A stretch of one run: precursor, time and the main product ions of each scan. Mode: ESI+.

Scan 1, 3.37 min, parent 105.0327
OTHER PEAKS, 0-15%: 77.064, 81.033, 86.870, 92.997, 95.056, 100.995
MAIN PEAKS, 15-100%: 105.031

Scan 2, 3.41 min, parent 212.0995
OTHER PEAKS, 0-15%: 86.931, 87.931, 106.036, 120.887, 123.045, 135.083, 148.989, 149.031, 150.063, 151.062, 159.071, 175.146, 183.084, 195.102, 195.124, 209.092
MAIN PEAKS, 15-100%: 105.032, 149.059

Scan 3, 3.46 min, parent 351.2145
OTHER PEAKS, 0-15%: 97.023, 105.073, 107.076, 121.099, 135.076, 150.106, 151.096, 180.108, 183.102, 187.140, 235.097, 243.144, 247.116, 291.349, 293.211, 314.210, 331.161, 333.206, 335.188, 349.159, 349.200
MAIN PEAKS, 15-100%: 351.215

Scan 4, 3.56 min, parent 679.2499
OTHER PEAKS, 0-15%: 111.046, 125.059, 131.088, 217.037, 297.190, 335.182, 338.107, 343.710, 353.193, 363.179, 366.191, 367.134, 367.161, 367.205, 393.219, 446.768, 609.836
MAIN PEAKS, 15-100%: 337.104, 351.215, 365.136, 365.187, 366.138

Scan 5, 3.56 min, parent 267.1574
MAIN PEAKS, 15-100%: 85.063, 109.069, 121.029, 123.082, 123.098, 123.114, 124.072, 135.115, 137.135, 150.108, 151.072, 153.107, 163.111, 165.090, 168.109, 181.125, 207.145, 210.077, 231.139, 233.150, 247.106, 267.156

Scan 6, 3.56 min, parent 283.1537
MAIN PEAKS, 15-100%: 107.052, 116.002, 122.068, 122.101, 123.082, 133.086, 151.103, 153.089, 163.034, 165.091, 167.104, 169.100, 183.099, 187.111, 223.103, 225.099, 225.120, 249.185, 253.085, 265.140, 276.115, 283.157

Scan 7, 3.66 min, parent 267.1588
MAIN PEAKS, 15-100%: 97.066, 99.082, 111.075, 119.084, 135.078, 143.088, 153.089, 155.105, 165.020, 178.996, 183.099, 191.082, 204.141, 204.189, 208.171, 213.126, 218.221, 225.120, 233.148, 249.195, 257.092, 267.156

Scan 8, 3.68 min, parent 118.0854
OTHER PEAKS, 0-15%: 83.046, 98.958, 109.845
MAIN PEAKS, 15-100%: 118.086

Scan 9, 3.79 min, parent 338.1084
OTHER PEAKS, 0-15%: 98.974, 121.081, 144.112, 150.098, 159.076, 165.056, 223.134, 223.180, 303.189
MAIN PEAKS, 15-100%: 111.080, 121.103, 147.115, 167.136, 192.100, 220.176, 221.118, 260.095, 309.113, 328.190, 336.181, 336.244, 338.107

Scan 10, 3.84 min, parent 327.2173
MAIN PEAKS, 15-100%: 99.043, 109.100, 125.096, 127.075, 139.074, 147.116, 177.084, 181.121, 201.085, 209.114, 226.129, 227.161, 238.125, 245.156, 267.158, 291.196, 293.216, 308.197, 309.207, 310.211, 325.203, 325.222

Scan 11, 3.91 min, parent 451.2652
OTHER PEAKS, 0-15%: 167.065, 189.115, 227.124, 275.155, 291.149, 295.151, 310.165, 369.662, 393.222, 401.240, 414.264, 415.232, 431.230, 431.267, 432.241, 433.217, 433.257, 449.211
MAIN PEAKS, 15-100%: 334.133, 335.188, 449.250, 451.268

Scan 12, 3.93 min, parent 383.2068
MAIN PEAKS, 15-100%: 97.063, 99.042, 101.059, 126.098, 156.134, 165.094, 185.112, 199.145, 206.150, 207.105, 211.117, 218.084, 225.120, 252.084, 291.162, 312.157, 349.169, 351.219, 367.175, 381.188, 381.218, 383.204

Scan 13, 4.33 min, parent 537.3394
OTHER PEAKS, 0-15%: 104.105, 109.063, 144.072, 165.051, 179.111, 184.074, 187.083, 188.109, 221.138, 308.243, 337.105, 358.176, 362.134, 362.709, 419.238, 434.231, 463.220, 519.326, 520.331, 534.316
MAIN PEAKS, 15-100%: 535.326, 537.343

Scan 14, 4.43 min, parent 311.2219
MAIN PEAKS, 15-100%: 81.067, 83.050, 85.028, 99.082, 105.031, 134.873, 143.088, 149.060, 149.097, 153.090, 165.123, 173.135, 179.119, 235.130, 269.993, 275.205, 276.211, 277.222, 292.194, 292.225, 295.228, 309.197

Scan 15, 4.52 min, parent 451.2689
OTHER PEAKS, 0-15%: 181.087, 183.099, 229.147, 233.209, 279.204, 333.092, 431.253, 448.181
MAIN PEAKS, 15-100%: 105.073, 125.093, 139.047, 193.118, 227.127, 245.136, 249.148, 351.208, 351.229, 415.232, 433.254, 449.179, 449.253, 451.263

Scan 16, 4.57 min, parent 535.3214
OTHER PEAKS, 0-15%: 97.067, 143.104, 187.126, 284.089, 491.264, 532.360
MAIN PEAKS, 15-100%: 99.078, 133.082, 183.102, 211.133, 221.082, 236.130, 249.148, 333.204, 335.180, 379.166, 393.220, 447.268, 519.324, 533.275, 533.312, 535.321

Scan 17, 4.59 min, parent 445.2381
MAIN PEAKS, 15-100%: 95.081, 125.092, 149.059, 163.079, 189.116, 203.126, 209.115, 227.125, 233.077, 239.125, 239.156, 241.141, 242.144, 245.139, 246.149, 259.154, 409.225, 411.239, 411.270, 427.201, 427.235, 429.243

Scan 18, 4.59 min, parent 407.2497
MAIN PEAKS, 15-100%: 99.044, 107.083, 123.079, 135.111, 139.049, 152.087, 163.116, 217.145, 262.149, 266.103, 267.166, 269.229, 275.197, 333.203, 360.713, 371.243, 372.239, 373.239, 387.237, 392.244, 405.223, 407.249

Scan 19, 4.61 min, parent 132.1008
OTHER PEAKS, 0-15%: 87.098, 97.027, 120.021
MAIN PEAKS, 15-100%: 86.094, 132.101

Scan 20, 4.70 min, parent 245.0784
OTHER PEAKS, 0-15%: 79.986, 107.085, 133.087, 150.101, 153.126, 164.034, 185.063, 189.111, 191.148, 203.123, 209.119, 209.156, 210.166, 226.102, 226.159, 226.180, 227.171, 229.140, 229.169, 232.072, 233.111
MAIN PEAKS, 15-100%: 245.080

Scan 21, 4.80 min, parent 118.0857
MAIN PEAKS, 15-100%: 98.098, 118.085

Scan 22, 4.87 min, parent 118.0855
MAIN PEAKS, 15-100%: 117.943, 118.085, 118.110

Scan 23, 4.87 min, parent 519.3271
OTHER PEAKS, 0-15%: 111.082, 121.099, 161.096, 191.142, 193.157, 213.148, 269.133, 277.143, 307.154, 331.158, 356.242, 398.232, 463.293, 487.347
MAIN PEAKS, 15-100%: 171.112, 209.159, 270.141, 503.328, 516.282, 517.277, 517.312, 519.329

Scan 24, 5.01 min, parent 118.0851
OTHER PEAKS, 0-15%: 107.924
MAIN PEAKS, 15-100%: 118.084

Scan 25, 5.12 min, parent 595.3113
OTHER PEAKS, 0-15%: 105.073, 131.084, 143.104, 183.105, 187.097, 199.145, 210.081, 245.138, 269.177, 283.152, 311.213, 323.251, 335.208, 384.259, 395.254, 405.222, 557.317, 579.418, 592.358
MAIN PEAKS, 15-100%: 209.074, 593.329, 595.310

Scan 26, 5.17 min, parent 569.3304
OTHER PEAKS, 0-15%: 143.069, 144.112, 153.091, 165.172, 189.122, 209.112, 239.135, 337.103, 375.260, 381.230, 399.249, 553.341, 555.318, 566.310, 567.277
MAIN PEAKS, 15-100%: 125.097, 143.105, 245.138, 365.132, 409.222, 533.344, 569.331

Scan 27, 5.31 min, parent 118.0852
OTHER PEAKS, 0-15%: 118.365
MAIN PEAKS, 15-100%: 117.066, 117.963, 118.084

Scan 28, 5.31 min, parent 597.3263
OTHER PEAKS, 0-15%: 167.100, 191.107, 395.262
MAIN PEAKS, 15-100%: 183.102, 239.129, 283.145, 289.178, 337.103, 391.249, 409.223, 409.259, 446.243, 523.235, 563.274, 565.311, 581.336, 594.295, 594.335, 595.322, 595.342, 595.413, 597.329

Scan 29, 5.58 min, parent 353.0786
MAIN PEAKS, 15-100%: 123.078, 147.113, 149.061, 151.106, 155.071, 165.087, 169.085, 182.157, 183.140, 203.069, 268.098, 280.233, 295.226, 301.216, 313.106, 319.224, 334.657, 335.185, 351.124, 351.211, 351.256, 353.078

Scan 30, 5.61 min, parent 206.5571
MAIN PEAKS, 15-100%: 99.083, 105.032, 106.035, 107.037, 123.040, 135.078, 149.128, 151.079, 156.983, 160.999, 165.112, 175.111, 179.002, 183.999, 195.048, 197.008, 204.050

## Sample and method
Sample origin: Homo sapiens
Mass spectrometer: maXis
Study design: Surface skin metabolomics of surfers sampled at different body sites, plus a surfboard sample. Volunteers were each swabbed at nine body sites. The design allows comparison of body sites.
Preparation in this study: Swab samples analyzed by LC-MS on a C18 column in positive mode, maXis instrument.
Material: skin swab, eye
Method: C18 column, positive mode, maXis
Dataset: Surferbiome London
